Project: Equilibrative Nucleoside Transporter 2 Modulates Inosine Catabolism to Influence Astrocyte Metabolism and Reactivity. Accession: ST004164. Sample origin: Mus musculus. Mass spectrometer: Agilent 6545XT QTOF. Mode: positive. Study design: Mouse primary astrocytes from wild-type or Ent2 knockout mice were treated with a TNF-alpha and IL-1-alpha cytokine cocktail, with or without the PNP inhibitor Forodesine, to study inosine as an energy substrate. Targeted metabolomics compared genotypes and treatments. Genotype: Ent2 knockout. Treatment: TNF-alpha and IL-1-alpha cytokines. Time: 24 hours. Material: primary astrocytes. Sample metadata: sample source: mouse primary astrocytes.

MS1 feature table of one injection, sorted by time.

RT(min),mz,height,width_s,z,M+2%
2.96,125.025,3.6e2,4,-,-
2.96,142.035,2.8e2,2,-,-
2.97,294.999,7.3e2,11,-,-
2.97,217.063,7.1e2,9,-,-
2.97,97.065,7.1e2,19,-,-
2.97,441.995,5.8e2,11,-,-
2.97,435.984,5.2e2,10,-,-
2.97,139.051,4.3e2,7,-,-
2.97,223.977,3.6e2,5,-,-
2.97,288.289,3.3e2,6,-,-
2.97,201.933,3.0e2,4,-,-
2.98,104.071,8.2e2,20,-,-
2.98,90.110,6.1e2,6,-,-
2.98,196.144,4.8e2,20,-,-
2.98,167.107,4.7e2,6,-,-
2.98,189.018,4.3e2,11,-,-
2.98,127.075,2.9e2,2,-,-
2.98,168.043,2.8e2,4,-,-
2.99,361.189,5.2e2,5,-,-
2.99,457.967,4.9e2,7,-,-
2.99,261.174,3.9e2,6,-,-
2.99,213.207,3.7e2,5,-,-
2.99,139.095,3.2e2,6,-,-
2.99,162.112,2.9e2,5,-,-
2.99,421.328,2.8e2,4,-,-
2.99,230.187,2.5e2,3,-,-
2.99,106.087,5.3e2,10,-,-
2.99,119.089,4.8e2,19,-,-
2.99,228.190,3.9e2,3,-,-
2.99,105.954,3.6e2,5,-,-
2.99,199.196,2.9e2,2,-,-
2.99,692.021,2.8e2,2,-,-
3.00,359.123,6.1e2,8,-,-
3.00,152.070,4.2e2,6,-,-
3.00,158.997,3.6e2,6,-,-
3.00,567.007,2.9e2,3,-,-
3.01,136.062,4.6e2,3,-,-
3.01,82.914,4.1e2,13,-,-
3.01,817.037,3.7e2,7,-,-
3.02,273.016,8.6e2,7,-,-
3.02,102.091,8.3e2,10,-,-
3.02,670.041,7.2e2,6,-,-
3.02,74.096,3.4e2,9,-,-
3.03,795.056,9.5e2,5,-,-
3.04,288.983,5.7e2,10,-,-
3.04,160.108,3.6e2,6,-,-
3.04,920.067,3.2e2,2,-,-
3.04,626.079,1.3e3,3,-,-
3.04,376.050,9.1e2,4,-,-
3.04,648.060,7.9e2,5,-,-
3.04,751.092,4.6e2,2,-,-
3.04,503.062,4.0e2,2,-,-
3.05,163.975,1.4e3,3,-,-
3.05,539.020,5.8e2,5,-,-
3.05,1023.102,5.1e2,3,-,-
3.06,413.999,6.3e2,8,-,-
3.06,545.027,5.7e2,7,-,-
3.06,81.913,3.7e2,5,-,-
3.07,420.014,9.9e2,12,-,-
3.07,271.158,6.9e2,9,-,-
3.08,131.117,1.1e3,6,-,-
3.08,186.087,7.4e2,7,-,-
3.08,310.966,4.6e2,4,-,-
3.09,260.069,1.4e3,5,-,-
3.09,316.981,9.5e2,3,-,-
3.09,129.102,7.6e2,16,-,-
3.09,332.956,4.8e2,3,-,-
3.09,201.933,3.3e2,2,-,-
3.09,328.223,3.2e2,7,-,-
3.09,186.160,1.3e3,5,-,-
3.09,93.057,5.2e2,9,-,-
3.09,152.070,4.8e2,10,-,-
3.09,80.050,3.0e2,6,-,-
3.10,95.061,6.7e2,20,-,-
3.11,123.055,1.3e3,5,-,-
3.12,158.996,5.5e2,10,-,-
3.12,111.055,4.9e2,6,-,-
3.12,79.054,3.9e2,10,-,-
3.12,83.998,3.6e2,8,-,-
3.12,79.042,3.6e2,2,-,-
3.12,148.097,2.9e2,11,-,-
3.13,78.034,4.0e2,8,-,-
3.13,164.127,3.7e2,7,-,-
3.13,125.025,3.4e2,11,-,-
3.13,330.231,2.8e2,8,-,-
3.14,98.060,8.4e2,10,-,-
3.14,225.132,6.3e2,21,-,-
3.14,140.126,3.5e2,11,-,-
3.14,210.196,2.7e2,5,-,-
3.14,100.076,7.1e2,9,-,-
3.14,153.138,4.7e2,20,-,-
3.14,124.076,4.6e2,13,-,-
3.14,84.996,4.2e2,7,-,-
3.14,304.168,3.7e2,4,-,-
3.14,173.091,3.7e2,6,-,-
3.14,101.060,3.5e2,7,-,-
3.14,184.180,3.3e2,10,-,-
3.15,90.091,1.2e3,6,-,-
3.15,110.071,8.4e2,11,-,-
3.15,143.018,6.4e2,11,-,-
